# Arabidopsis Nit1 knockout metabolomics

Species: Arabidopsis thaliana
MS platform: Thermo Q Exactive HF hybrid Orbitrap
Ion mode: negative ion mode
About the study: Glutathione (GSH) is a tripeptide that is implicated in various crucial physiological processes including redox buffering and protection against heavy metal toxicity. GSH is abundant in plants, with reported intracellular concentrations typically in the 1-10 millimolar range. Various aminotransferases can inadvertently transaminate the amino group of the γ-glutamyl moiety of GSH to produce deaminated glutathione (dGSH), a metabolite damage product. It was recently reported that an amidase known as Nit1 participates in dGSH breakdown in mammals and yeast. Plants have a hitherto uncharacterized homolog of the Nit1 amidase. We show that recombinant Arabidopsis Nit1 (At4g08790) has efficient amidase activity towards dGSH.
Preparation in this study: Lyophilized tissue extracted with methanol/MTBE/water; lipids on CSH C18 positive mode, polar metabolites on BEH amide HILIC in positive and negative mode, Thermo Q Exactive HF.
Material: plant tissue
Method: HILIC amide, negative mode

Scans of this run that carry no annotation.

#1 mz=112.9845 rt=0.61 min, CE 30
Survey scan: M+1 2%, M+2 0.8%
strong (>30%): 68.9946 57.7467 52.5135 81.4072 77.9017 79.0949

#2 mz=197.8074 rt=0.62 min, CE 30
strong (>30%): 197.8075 162.8383 160.8414
weak (<5%): 61.9870 153.8996 141.9113

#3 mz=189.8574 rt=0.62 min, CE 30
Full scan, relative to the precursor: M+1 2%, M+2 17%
strong (>30%): 143.8643 161.8749
medium (5-30%): 61.9871 189.8578
weak (<5%): 101.9508

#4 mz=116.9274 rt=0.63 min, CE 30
strong (>30%): 116.9274
medium (5-30%): 99.9246
weak (<5%): 73.0282 56.0623

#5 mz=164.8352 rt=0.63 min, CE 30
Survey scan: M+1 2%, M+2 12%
strong (>30%): 164.8355
medium (5-30%): 121.0284 61.9870
weak (<5%): 142.1855 90.1232

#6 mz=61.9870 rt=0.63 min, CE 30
strong (>30%): 61.9870

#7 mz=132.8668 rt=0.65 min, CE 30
strong (>30%): 132.8668
medium (5-30%): 115.0024
weak (<5%): 71.0125 80.9457 65.9377

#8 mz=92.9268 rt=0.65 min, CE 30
strong (>30%): 92.9269
medium (5-30%): 75.6300 90.6721 57.9127 51.5790

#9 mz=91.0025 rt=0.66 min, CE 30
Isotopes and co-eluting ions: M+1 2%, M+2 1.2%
strong (>30%): 62.2286

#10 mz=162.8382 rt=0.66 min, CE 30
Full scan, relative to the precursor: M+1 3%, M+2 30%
strong (>30%): 162.8383
medium (5-30%): 61.9870
weak (<5%): 116.9194

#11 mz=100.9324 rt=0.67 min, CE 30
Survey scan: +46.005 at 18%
strong (>30%): 100.9324 99.9246
weak (<5%): 100.9598 100.9033

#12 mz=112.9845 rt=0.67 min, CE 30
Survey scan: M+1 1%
strong (>30%): 68.9946 73.0939 70.2367 95.6000

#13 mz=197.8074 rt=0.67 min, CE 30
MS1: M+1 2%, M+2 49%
strong (>30%): 197.8075 162.8383 160.8413
weak (<5%): 61.9871 153.8991 141.9114

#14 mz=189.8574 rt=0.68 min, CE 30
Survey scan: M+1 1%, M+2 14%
strong (>30%): 143.8642 161.8747
medium (5-30%): 61.9870 189.8574
weak (<5%): 101.9507

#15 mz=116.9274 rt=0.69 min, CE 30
strong (>30%): 116.9274
medium (5-30%): 99.9246
weak (<5%): 73.0283 65.0826 78.0258 73.0918

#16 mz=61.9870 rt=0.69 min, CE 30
strong (>30%): 61.9870

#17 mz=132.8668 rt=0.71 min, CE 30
strong (>30%): 132.8668
medium (5-30%): 115.0025
weak (<5%): 71.0126 73.8988

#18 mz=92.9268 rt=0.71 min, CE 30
strong (>30%): 92.9268
medium (5-30%): 53.7917 62.0002 50.4269

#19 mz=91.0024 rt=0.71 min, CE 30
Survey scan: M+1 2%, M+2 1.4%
strong (>30%): 59.2874 72.9309 52.2310

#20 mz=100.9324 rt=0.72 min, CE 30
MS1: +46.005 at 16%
strong (>30%): 100.9324
weak (<5%): 59.0121 97.9755

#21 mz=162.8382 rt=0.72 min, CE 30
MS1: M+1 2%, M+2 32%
strong (>30%): 162.8383
medium (5-30%): 61.9870
weak (<5%): 116.9191

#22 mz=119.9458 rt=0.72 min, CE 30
strong (>30%): 61.9870
weak (<5%): 88.1194 59.7053

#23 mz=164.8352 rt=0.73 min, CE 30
strong (>30%): 164.8355
medium (5-30%): 121.0287 61.9870
weak (<5%): 154.9259

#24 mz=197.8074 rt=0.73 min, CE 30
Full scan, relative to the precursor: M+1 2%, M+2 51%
strong (>30%): 197.8075 162.8383 160.8414
weak (<5%): 141.9118 61.9870 153.8990

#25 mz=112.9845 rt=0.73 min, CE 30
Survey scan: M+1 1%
strong (>30%): 55.0363 81.0012 80.9692 72.1496 57.7009

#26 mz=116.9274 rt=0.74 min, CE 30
strong (>30%): 116.9274
medium (5-30%): 99.9246
weak (<5%): 73.0282

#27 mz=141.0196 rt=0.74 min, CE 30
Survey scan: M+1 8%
strong (>30%): 114.0086 141.0195
medium (5-30%): 65.0132

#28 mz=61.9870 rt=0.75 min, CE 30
strong (>30%): 61.9870

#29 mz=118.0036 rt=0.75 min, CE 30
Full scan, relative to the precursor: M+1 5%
strong (>30%): 118.0036
medium (5-30%): 65.9970 100.9246
weak (<5%): 101.0355 110.1132

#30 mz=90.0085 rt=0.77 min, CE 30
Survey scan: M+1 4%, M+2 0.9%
strong (>30%): 90.0085
